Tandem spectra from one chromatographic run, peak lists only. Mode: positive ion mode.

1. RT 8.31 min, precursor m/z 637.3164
637.3162 37
583.2585 7
582.2559 33
581.2521 100
526.1913 10
525.1888 33
469.1248 7
394.0963 7
393.0918 39
338.0326 3
337.0280 28
295.1135 3
239.0502 4
147.1193 8

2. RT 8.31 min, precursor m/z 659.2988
659.2982 100
657.4701 10
656.4427 1
639.3243 2
601.3167 1
583.2578 3
582.2561 2
149.0621 2
133.0901 2

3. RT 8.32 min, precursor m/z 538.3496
538.3497 100
536.3352 9
310.2845 13
309.2829 37
282.2810 6
163.0805 5
135.1172 6
101.0606 10

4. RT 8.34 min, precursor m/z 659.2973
659.2988 100
657.4688 27
657.4016 5
583.2680 4
337.1123 4
133.0871 9

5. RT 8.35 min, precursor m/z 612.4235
612.4251 100
610.4309 1
610.3349 1
609.9182 2
609.4346 2
609.3442 4
561.2530 2
505.3466 1
447.3103 1
389.2525 1
389.1719 1
353.0611 1
315.0995 5
283.2684 2
275.0352 1
269.1391 2
237.0584 1
200.0092 1
180.9928 5
179.0692 3
175.1391 2
155.0699 1
143.0324 1
117.0916 2
99.0106 2

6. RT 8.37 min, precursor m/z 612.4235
612.4243 100
610.4156 1
610.3527 2
609.9135 2
609.4219 1
609.3419 3
609.2681 1
563.3820 1
561.2543 1
543.2493 1
505.3392 1
447.2952 2
429.2880 1
409.1353 1
389.2584 1
389.1771 1
315.0978 2
291.2187 1
283.2657 3
275.0314 1
269.1391 1
265.1191 1
259.0343 1
233.1777 1
209.0610 1
199.0053 1
186.1263 1
180.9929 3
179.0724 1
175.1351 2
149.0580 1
117.0937 3
99.0107 1

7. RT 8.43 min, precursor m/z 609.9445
607.4158 46
607.3401 17
606.9059 40
606.3996 26
563.3892 32
505.3304 27
447.3016 44
389.2563 39
357.0764 18
355.0740 18
331.2144 20
313.2034 16
291.2283 17
283.2687 20
233.1770 54
180.9910 17
175.1348 79
157.1051 34
117.0926 100

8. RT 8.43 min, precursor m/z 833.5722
833.5717 100
831.5207 3
830.5598 2
337.1066 2
311.2845 2
310.2800 5
309.2830 7
184.0753 2
133.0873 2

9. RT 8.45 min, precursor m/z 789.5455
789.5436 100
787.5305 2
787.4852 1
786.5475 1
605.5494 1
475.3338 2
445.2360 2
365.1409 2
338.1151 1
337.1084 2
310.2885 3
309.2848 4
185.0787 1
184.0767 14
133.0895 1

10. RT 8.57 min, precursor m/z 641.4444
641.4446 100
639.4568 3
639.3823 1
638.4158 1
563.3892 1
505.3417 1
447.2926 2
389.2562 2
337.1006 1
331.2157 1
325.2052 1
313.2021 1
233.1746 1
175.1347 3
157.1094 1
149.0641 1
117.0938 3
99.0804 1
89.0589 1

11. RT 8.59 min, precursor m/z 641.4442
641.4446 100
639.8998 1
639.4455 1
639.3812 1
638.9336 1
638.3857 1
621.4248 1
563.3775 1
505.3372 1
447.2980 1
429.2751 1
389.2528 2
337.1092 1
331.2157 1
325.2036 1
313.2014 1
305.1620 1
297.2824 1
283.2737 1
255.1581 1
233.1809 1
186.1251 1
175.1316 1
157.1078 1
117.0924 3
115.0779 1
81.0336 1

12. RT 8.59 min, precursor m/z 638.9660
637.4323 21
637.3098 18
635.4446 25
621.4271 29
564.3853 21
563.3860 38
561.3704 24
545.3622 16
505.3415 61
447.2979 51
445.2783 16
389.2563 45
337.1074 20
331.2158 18
325.2010 16
313.2061 29
310.2881 18
297.2836 32
291.2136 18
255.1608 24
233.1767 40
215.1499 25
186.1285 20
175.1347 71
157.1214 30
157.1051 41
117.0924 100
99.0833 16

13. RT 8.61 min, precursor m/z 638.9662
637.3703 21
635.4562 22
622.4339 17
621.4191 33
564.3974 16
563.3884 37
505.3407 63
448.3037 20
447.2986 58
389.2574 79
371.2386 15
337.1083 23
331.2085 16
313.2018 22
309.2826 19
305.1620 16
233.1770 35
186.1252 23
176.1379 14
175.1368 43
157.1236 25
157.1054 33
117.0924 100
99.0827 17
81.0338 16

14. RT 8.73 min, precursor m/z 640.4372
640.4366 100
638.4031 2
637.4841 2
637.3864 1
637.3494 1
597.4255 1
505.3420 1
503.3257 2
447.2927 2
445.2838 2
387.2461 1
325.2025 2
305.1592 1
115.0774 5

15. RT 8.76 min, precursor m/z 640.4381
640.4351 100
638.3785 3
637.5124 3
637.4159 3
590.3938 3
325.1992 3
311.2975 2
305.1623 4
260.0753 2
133.0910 4
115.0781 6

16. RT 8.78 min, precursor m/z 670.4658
670.4657 100
668.9204 1
668.5164 1
668.4558 1
667.5198 2
667.4623 1
667.3909 1
621.4323 1
564.3897 1
563.3821 1
505.3396 1
447.2998 2
390.2525 1
389.2535 1
331.2222 1
311.2973 1
264.2671 1
233.1741 1
186.1261 2
176.1420 1
175.1337 4
157.1045 1
117.0925 3

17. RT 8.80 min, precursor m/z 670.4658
670.4653 100
668.5288 1
667.5223 1
667.4096 1
621.4291 2
564.3884 1
563.3834 2
505.3441 1
448.3003 1
447.2982 2
389.2564 2
331.2130 1
313.1996 1
233.1760 1
186.1256 1
175.1338 2
157.1096 1
117.0923 3
115.0769 1

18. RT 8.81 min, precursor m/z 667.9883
665.4553 25
632.1907 16
631.1773 30
622.4379 19
621.4265 45
564.3938 12
563.3839 35
506.3460 27
505.3456 57
503.3286 15
487.3355 18
448.3054 23
447.2949 64
390.2594 17
389.2569 76
371.2421 25
337.1125 13
331.2112 30
313.2013 42
255.1608 16
233.1770 35
186.1250 22
175.1347 98
157.1050 61
117.0913 100
115.0772 17
108.0880 13
99.0808 17
87.0482 16
81.0324 15

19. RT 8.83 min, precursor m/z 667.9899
665.4754 24
632.1788 25
631.1728 40
622.4266 19
621.4197 40
564.3934 16
563.3828 48
545.3681 15
506.3430 28
505.3440 80
448.2997 28
447.3005 50
445.2821 19
407.2114 17
390.2621 19
389.2546 76
371.2399 18
331.2167 36
313.2042 31
283.2686 19
233.1757 38
215.1442 19
186.1250 58
175.1341 100
157.1250 32
157.1048 67
117.0937 89
115.0753 20

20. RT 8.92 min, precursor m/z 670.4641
670.4648 100
668.8571 1
668.4796 1
668.4274 2
667.9589 1
667.5337 1
667.4641 3
667.4181 2
667.0970 2
619.4151 2
563.3818 3
561.3611 1
506.3520 1
505.3347 2
503.3340 1
459.3276 3
447.2941 3
445.2742 1
407.2064 3
389.2580 2
387.2322 2
369.2345 1
337.1128 2
329.1975 2
197.0114 2
185.1192 1
175.1321 1
157.1239 2
143.1080 1
117.0919 2
115.0765 8

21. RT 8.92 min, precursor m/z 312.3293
312.3314 62
149.0611 100
135.0834 5
116.9760 4
105.0349 47
88.0782 12

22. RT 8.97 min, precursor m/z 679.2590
641.2000 3
367.1433 5
366.1432 20
365.1396 100
338.1110 7
337.1080 51
233.1799 3
175.1357 6
157.1236 4
117.0917 9
115.0763 4
108.0867 3
99.0811 3
87.0465 4

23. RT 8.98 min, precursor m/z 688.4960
686.9597 23
686.4664 28
680.4697 14
679.4673 22
622.4305 14
621.4238 34
564.3898 7
563.3823 31
561.3634 7
506.3444 20
505.3401 39
503.3300 9
487.3333 8
448.2992 15
447.2970 52
445.2823 9
429.2879 8
390.2540 9
389.2571 47
371.2425 13
331.2145 22
313.2014 31
291.2199 8
255.1612 8
233.1764 26
215.1468 8
186.1254 12
175.1344 58
157.1227 17
157.1041 13
117.0920 100
115.0761 18
99.0815 15
87.0474 7
81.0338 10
59.0525 9

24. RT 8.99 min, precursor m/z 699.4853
699.4868 100
697.4956 1
696.4723 1
679.4628 1
621.4282 2
564.3886 1
563.3813 2
506.3481 1
505.3403 3
487.3263 1
448.3045 1
447.2937 2
390.2596 1
389.2573 2
331.2122 1
313.2029 1
311.2975 1
291.2181 1
255.1583 1
233.1750 1
215.1472 1
186.1251 1
175.1339 2
157.1074 1
133.0873 1
117.0928 3

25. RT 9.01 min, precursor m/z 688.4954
686.9641 15
686.4619 20
680.4704 11
679.4690 37
677.4498 12
622.4255 15
621.4215 36
564.3885 16
563.3829 56
545.3643 8
506.3380 23
505.3398 67
503.3229 12
448.2994 22
447.2965 82
429.2870 9
390.2569 15
389.2559 83
371.2394 13
331.2136 35
313.1995 33
255.1593 13
233.1767 35
215.1485 9
186.1264 16
175.1345 78
157.1210 23
157.1053 24
118.0948 7
117.0923 100
115.0768 26
108.0873 13
101.0969 10
99.0826 24
87.0470 7
81.0351 9

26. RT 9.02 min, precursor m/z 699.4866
699.4865 100
697.5007 1
680.4639 1
679.4744 2
622.4260 1
621.4242 1
563.3853 2
506.3485 1
505.3422 2
503.3270 1
448.3042 1
447.2964 3
390.2617 1
389.2538 3
371.2432 1
331.2127 1
313.1996 1
233.1769 2
215.1486 1
186.1263 1
175.1346 2
157.1051 2
117.0918 3

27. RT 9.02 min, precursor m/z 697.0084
695.4741 24
693.4583 19
680.4745 28
679.4720 36
622.4271 20
621.4290 60
564.3864 13
563.3804 70
506.3491 25
505.3414 88
448.2972 21
447.2987 100
429.2840 15
390.2566 19
389.2561 94
371.2460 21
331.2121 23
313.2018 38
291.2149 18
255.1601 13
233.1774 41
215.1438 21
186.1270 53
175.1346 100
157.1223 30
157.1063 30
117.0933 97
115.0734 15
99.0821 30
81.0335 14

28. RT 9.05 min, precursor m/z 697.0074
695.4735 17
694.4740 14
693.4601 21
680.4770 10
679.4707 35
622.4227 19
621.4244 48
564.3798 16
563.3840 60
506.3441 24
505.3407 67
503.3261 12
487.3290 10
448.3022 19
447.2954 87
429.2848 13
390.2584 17
389.2536 50
387.2423 16
371.2467 12
331.2122 24
313.1981 25
255.1609 14
234.1830 10
233.1774 47
215.1455 19
186.1251 57
175.1340 72
157.1051 59
137.1070 12
117.0925 100
115.0761 20
99.0804 10
87.0456 13
81.0336 11

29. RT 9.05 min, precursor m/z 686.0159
680.4694 14
679.4673 48
677.4521 11
622.4315 17
621.4240 48
619.4070 15
603.4168 11
564.3827 17
563.3817 64
561.3711 10
506.3450 24
505.3418 72
503.3196 12
487.3296 10
448.2999 21
447.2970 99
445.2821 14
429.2871 11
389.2527 83
387.2422 14
371.2436 22
331.2139 32
313.2027 40
291.2202 17
255.1585 23
233.1767 46
186.1244 20
175.1336 87
157.1222 29
157.1051 33
117.0919 100
115.0764 57
108.0864 17
99.0811 16
87.0454 17
81.0326 14

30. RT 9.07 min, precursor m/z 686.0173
683.4188 15
680.4625 17
679.4680 45
621.4290 58
619.4159 16
564.3839 17
563.3848 76
561.3727 20
506.3434 20
505.3401 71
503.3222 26
487.3278 16
448.2950 18
447.2974 96
445.2863 20
429.2874 14
390.2596 18
389.2551 70
387.2421 28
371.2445 24
331.2109 41
329.1955 13
313.2005 36
311.1883 19
255.1614 13
233.1765 34
185.1179 15
175.1349 63
173.1188 17
157.1223 21
157.1038 23
117.0921 96
115.0762 100
99.0829 18
97.0658 15
81.0331 17

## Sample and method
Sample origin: Homo sapiens
Instrument: maXis
Preparation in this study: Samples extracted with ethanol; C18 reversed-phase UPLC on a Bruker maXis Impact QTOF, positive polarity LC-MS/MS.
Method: C18 RP-UPLC maXis Impact positive mode
Material: feces
Clinical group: healthy late preterm infant
MassIVE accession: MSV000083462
